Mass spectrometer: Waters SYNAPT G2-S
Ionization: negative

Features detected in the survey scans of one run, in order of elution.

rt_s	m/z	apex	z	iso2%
299	332.119	3.9e2	-	-
299	403.161	3.2e2	-	-
300	273.171	5.2e3	1	-
300	429.214	1.0e3	-	-
300	289.165	6.4e2	-	-
300	204.066	6.1e2	-	-
300	265.106	5.5e2	-	-
300	371.134	5.0e2	-	-
300	315.102	4.9e2	-	-
301	461.074	2.9e3	1	-
301	361.151	2.9e3	1	-
301	243.124	2.3e3	1	-
301	391.104	1.0e3	-	-
301	288.128	8.9e2	-	-
301	341.029	6.3e2	-	-
301	369.155	4.6e2	-	-
301	261.008	4.6e2	-	-
301	483.055	4.2e2	-	-
301	369.120	3.6e2	-	-
301	363.184	3.6e2	-	-
301	363.074	3.0e2	-	-
301	581.024	2.9e2	-	-
301	379.035	2.9e2	-	-
302	223.061	2.7e3	-	-
302	221.079	2.5e3	1	-
302	199.097	2.4e3	-	-
302	443.067	1.7e3	-	-
302	483.105	9.8e2	1	-
302	221.118	9.3e2	-	-
302	319.047	8.7e2	-	-
302	417.213	7.2e2	1	-
302	116.928	6.3e2	-	-
302	507.151	5.7e2	-	-
302	356.996	4.2e2	-	-
302	179.071	4.2e2	-	-
302	759.253	3.1e2	-	-
302	559.043	3.0e2	-	-
303	385.187	4.2e3	1	-
303	268.155	3.1e3	1	-
303	457.079	1.5e3	-	-
303	246.077	4.3e2	-	-
303	349.975	3.7e2	-	-
303	555.047	3.6e2	-	-
303	186.112	3.4e2	-	-
304	215.107	3.1e3	1	-
304	379.047	1.2e3	-	-
304	327.085	1.0e3	-	-
304	381.228	8.9e2	1	-
304	232.995	4.8e2	-	-
304	281.046	3.7e2	-	-
304	358.840	3.5e2	-	-
304	313.167	3.0e2	-	-
304	366.021	2.9e2	-	-
305	245.118	1.1e3	-	-
305	227.108	1.0e3	-	-
305	409.148	1.0e3	-	-
305	229.018	6.8e2	-	-
305	226.918	3.9e2	-	-
305	425.146	3.8e2	-	-
305	383.079	3.4e2	-	-
305	295.130	3.3e2	-	-
306	284.150	2.2e3	-	-
306	507.116	1.0e3	-	-
306	359.170	7.7e2	-	-
306	286.167	6.2e2	-	-
306	186.929	5.2e2	-	-
306	130.965	4.6e2	-	-
306	495.192	3.3e2	-	-
306	485.135	2.9e2	-	-
307	256.156	2.6e3	1	-
307	364.998	8.1e2	-	-
307	320.154	7.2e2	-	-
307	347.187	7.2e2	-	-
307	197.081	6.4e2	-	-
307	393.160	6.1e2	-	-
307	232.875	5.5e2	-	-
307	285.041	5.2e2	-	-
307	486.181	4.5e2	-	-
307	153.092	4.1e2	-	-
307	196.885	4.0e2	-	-
307	261.007	3.9e2	-	-
307	285.134	3.9e2	-	-
307	435.224	3.6e2	-	-
308	323.136	1.7e3	1	-
308	373.097	8.5e2	-	-
308	271.155	6.6e2	-	-
308	288.181	5.6e2	-	-
308	521.132	4.4e2	-	-
308	185.071	4.2e2	-	-
310	383.045	1.1e3	-	-
310	427.199	8.0e2	1	-
310	347.207	7.4e2	-	-
310	334.130	6.4e2	-	-
310	201.114	5.9e2	-	-
310	425.181	4.7e2	-	-
310	255.822	4.4e2	-	-
310	355.142	3.1e2	-	-
310	225.114	3.1e2	-	-
311	386.090	6.3e2	-	-
311	306.135	5.5e2	-	-
311	381.155	5.3e2	-	-
311	206.082	3.8e2	-	-
311	146.961	3.4e2	-	-
312	265.144	2.2e3	-	-
312	199.007	2.2e3	-	-
312	273.170	1.3e3	-	-
312	254.856	8.1e2	-	-
312	289.165	7.7e2	-	-
312	145.930	4.8e2	-	-
312	241.882	4.4e2	-	-
312	527.049	4.0e2	-	-
312	333.156	3.6e2	-	-
312	345.156	3.6e2	-	-
313	362.165	4.6e2	-	-
314	379.144	2.9e3	1	-
314	503.121	2.2e3	1	-
314	451.160	1.6e3	1	-
314	448.219	1.4e3	1	-
314	193.035	1.2e3	-	-
314	477.141	5.9e2	-	-
314	240.123	5.5e2	-	-
314	581.146	5.5e2	-	-
314	481.138	4.2e2	-	-
314	513.130	3.3e2	-	-
314	306.998	3.1e2	-	-
315	483.178	4.3e3	1	5
315	199.097	2.2e3	1	-
315	155.107	1.7e3	-	-
315	361.187	1.0e3	-	-
315	323.079	7.1e2	-	-
315	152.917	5.2e2	-	-
315	243.160	4.9e2	-	-
315	550.164	4.3e2	1	-
315	222.080	3.8e2	-	-
315	411.202	3.0e2	-	-
316	452.196	4.9e3	1	-
316	443.192	9.0e2	-	-
316	320.154	8.1e2	-	-
316	221.080	7.0e2	-	-
316	357.154	3.3e2	-	-
316	572.148	2.9e2	-	-
317	391.197	2.4e3	1	-
317	200.129	1.2e3	-	-
317	475.090	9.8e2	1	-
317	157.087	7.4e2	-	-
317	440.168	5.2e2	1	-
317	429.179	4.1e2	-	-
317	295.156	3.4e2	-	-
317	191.110	3.1e2	-	-
318	284.150	2.3e3	-	-
318	334.133	1.4e3	-	-
318	493.136	5.3e2	-	-
318	257.819	5.2e2	-	-
318	399.165	4.6e2	-	-
318	411.170	4.5e2	-	-
318	360.112	4.0e2	-	-
318	200.010	3.7e2	-	-
318	136.922	2.9e2	-	-
319	355.140	2.8e3	1	-
319	219.845	1.0e3	-	-
319	221.843	6.5e2	-	-
319	248.900	6.0e2	-	-
319	487.090	3.0e2	-	-
320	270.135	9.0e2	-	-
320	238.891	4.0e2	-	-
320	218.021	3.5e2	-	-
320	527.055	3.1e2	-	-
320	245.859	3.0e2	-	-
322	245.139	1.4e3	-	-
322	373.187	1.4e3	-	-
322	571.114	1.1e3	-	-
322	256.155	8.6e2	-	-
322	299.186	5.0e2	-	-
323	339.109	1.4e3	1	-
323	571.044	7.7e2	-	-
323	242.997	4.9e2	-	-
323	282.136	3.4e2	-	-
323	370.151	3.4e2	-	-
323	593.095	3.1e2	-	-
324	266.140	3.4e3	1	-
324	297.040	2.9e3	1	-
324	263.129	1.1e3	-	-
324	495.056	1.1e3	-	-
324	459.225	7.0e2	-	-
324	345.155	5.5e2	-	-
324	407.004	3.5e2	-	-
325	186.113	5.3e3	1	-
325	433.114	3.4e3	1	-
325	547.078	3.4e3	1	14
325	471.092	2.3e3	1	-
325	569.060	2.0e3	1	-
325	306.062	8.2e2	-	-
325	157.124	6.6e2	-	-
325	455.098	6.5e2	-	-
325	259.098	6.1e2	-	-
325	593.022	5.9e2	-	-
325	585.027	4.8e2	-	-
325	254.101	3.4e2	-	-
326	119.050	5.7e2	-	-
326	323.078	5.6e2	-	-
326	527.047	4.2e2	-	-
326	171.102	3.2e2	-	-
326	783.127	3.0e2	-	-
327	463.256	5.3e2	-	-
327	279.135	5.3e2	-	-
328	439.162	2.8e3	1	-
328	281.140	2.1e3	1	-
328	323.198	1.3e3	-	-
328	191.144	9.2e2	-	-
328	447.130	8.1e2	-	-
328	349.087	3.8e2	-	-
328	461.145	3.6e2	-	-
329	201.113	3.3e3	1	-
329	299.056	4.1e2	-	-
329	225.055	3.7e2	-	-
330	199.097	4.7e3	1	-
330	221.079	4.0e3	1	-
330	473.146	3.9e3	1	-
330	243.124	1.3e3	-	-
330	319.047	1.0e3	-	-
330	285.171	8.8e2	-	-
330	283.051	8.4e2	-	-
330	341.031	7.4e2	-	-
330	452.958	6.2e2	-	-
330	571.115	4.8e2	-	-
330	441.174	4.6e2	-	-
330	321.154	4.6e2	-	-
330	289.110	4.5e2	-	-
331	217.018	1.5e3	-	-
331	527.085	1.5e3	1	-
331	351.053	6.9e2	-	-
331	330.136	3.4e2	-	-
331	419.097	3.4e2	-	-
331	621.107	3.3e2	-	-
331	478.118	3.0e2	-	-
331	215.130	2.9e2	-	-
332	410.128	4.0e3	1	-
332	395.172	2.2e3	1	-
332	270.049	8.3e2	-	-
332	354.990	8.3e2	-	-
332	287.107	8.1e2	-	-
332	369.119	5.5e2	-	-
332	152.918	3.6e2	-	-
332	295.155	3.5e2	-	-
334	273.171	1.9e3	-	-
334	174.956	1.1e3	-	-
334	379.144	8.8e2	-	-
334	427.198	8.6e2	-	-
334	404.178	3.9e2	-	-
334	310.106	3.2e2	-	-
334	370.963	3.2e2	-	-
335	387.167	2.1e3	1	-
335	557.135	1.5e3	1	-
335	415.196	4.3e2	-	-
335	203.082	4.0e2	-	-
335	325.132	3.3e2	-	-
335	370.984	3.3e2	-	-
336	283.062	6.5e2	-	-
336	130.966	5.6e2	-	-
336	405.072	3.9e2	-	-
336	365.035	3.8e2	-	-
336	579.118	3.4e2	-	-
337	269.046	5.1e3	-	-
337	242.140	3.6e3	-	-
337	459.095	2.2e3	1	-
337	116.035	9.9e2	-	-
337	259.098	8.8e2	-	-
337	283.119	6.6e2	-	-
337	335.019	6.5e2	-	-
337	362.091	4.9e2	-	-
337	239.128	4.2e2	-	-
338	447.131	3.0e3	-	-
338	397.149	1.7e3	-	-
338	196.098	1.2e3	-	-
338	345.157	8.2e2	-	-
338	505.138	7.8e2	-	-
338	273.077	7.8e2	-	-
338	526.036	4.2e2	-	-
338	187.097	3.3e2	-	-
339	267.066	3.8e3	1	-
339	175.024	2.5e3	-	-
339	252.043	1.9e3	-	-
339	511.087	1.3e3	-	-
339	563.050	1.3e3	-	-
339	541.067	1.0e3	-	-
339	445.079	1.0e3	-	-
339	413.183	1.0e3	-	-
339	113.024	9.2e2	-	-
339	477.141	6.6e2	-	-
339	373.152	5.6e2	-	-
339	195.046	5.4e2	-	-
339	301.072	5.3e2	-	-
339	371.208	3.9e2	-	-
339	559.140	3.2e2	-	-
339	282.144	3.2e2	-	-
340	358.134	2.8e3	-	-
340	245.140	2.4e3	1	-
340	254.140	1.0e3	-	-
340	407.009	9.5e2	-	-
340	306.996	7.8e2	-	-
340	387.201	7.3e2	-	-
340	543.046	3.7e2	-	-
340	223.040	3.5e2	-	-
340	313.128	3.4e2	-	-
341	355.119	2.1e3	-	-
341	325.140	1.9e3	-	-
341	415.190	1.4e3	1	-
341	471.091	1.4e3	-	-
341	373.187	1.2e3	-	-
341	299.187	1.1e3	-	-
341	137.024	9.4e2	-	-
341	547.081	5.7e2	1	-
341	569.061	5.1e2	-	-
341	307.166	4.7e2	-	-
341	432.232	4.5e2	-	-
341	347.173	3.9e2	-	-
341	229.146	3.1e2	-	-
342	373.130	3.9e3	1	-
342	507.153	2.5e3	-	-
342	445.246	2.4e3	-	-
342	427.163	1.4e3	-	-
342	349.166	1.1e3	1	-
342	475.090	1.1e3	-	-
342	456.989	1.1e3	-	-
342	335.025	6.1e2	-	-
342	495.224	6.1e2	-	-
342	280.120	5.3e2	-	-
342	343.213	5.0e2	-	-
342	372.141	4.6e2	-	-
342	401.147	4.6e2	-	-
342	330.139	2.9e2	-	-
343	463.126	4.8e3	1	-
343	479.104	2.0e3	1	-
343	251.140	1.7e3	-	-
343	201.114	1.6e3	-	-
343	371.081	8.2e2	-	-
343	297.172	7.0e2	-	-
343	341.209	4.9e2	-	-
343	297.136	4.8e2	-	-
343	325.093	4.0e2	-	-
343	436.165	3.4e2	-	-
343	341.036	3.2e2	-	-
343	505.101	3.1e2	-	-
344	241.145	2.4e3	-	-
344	307.118	1.3e3	-	-
344	288.128	9.9e2	-	-
344	431.188	7.3e2	-	-
344	359.021	7.2e2	-	-
344	318.063	4.7e2	-	-
344	266.102	4.5e2	-	-
344	185.118	3.9e2	-	-
344	223.062	3.6e2	-	-
344	376.144	3.0e2	-	-
346	371.136	2.3e3	-	-
346	349.203	1.8e3	-	-
346	473.111	1.4e3	-	-
346	197.119	1.4e3	-	-
346	385.151	1.2e3	-	-
346	353.034	7.6e2	-	-
346	455.155	7.1e2	-	-
346	251.130	6.6e2	-	-
346	573.133	3.9e2	-	-
346	405.027	3.2e2	-	-
346	247.100	3.2e2	-	-
346	451.162	3.2e2	-	-
346	336.149	3.0e2	-	-
347	443.193	2.9e3	-	-
347	222.078	1.5e3	-	-
347	409.180	9.7e2	-	-
347	357.105	5.3e2	-	-
347	547.019	4.2e2	-	-
347	420.996	3.2e2	-	-
348	429.214	5.0e3	1	-
348	459.228	2.4e3	-	-
348	439.166	1.3e3	-	-
348	373.152	1.1e3	-	-
348	527.051	7.8e2	-	-
348	243.124	6.7e2	-	-
348	292.123	5.9e2	-	-
348	393.158	3.2e2	-	-
348	227.038	3.0e2	-	-
349	363.167	3.5e3	-	-
349	271.156	2.8e3	-	-
349	525.158	2.5e3	-	-
349	362.164	1.4e3	-	-
349	287.151	1.3e3	-	-
349	553.104	1.1e3	-	-
349	287.187	9.9e2	-	-
349	345.157	9.0e2	-	-
349	301.149	8.5e2	-	-
349	526.041	6.0e2	-	-
349	514.076	4.7e2	-	-
349	395.045	3.8e2	-	-
349	412.206	3.7e2	-	-
350	423.168	1.5e3	-	-
350	442.151	1.2e3	-	-
350	429.178	1.2e3	-	-
350	295.130	1.1e3	-	-
350	266.141	7.2e2	-	-
350	339.144	6.1e2	-	-
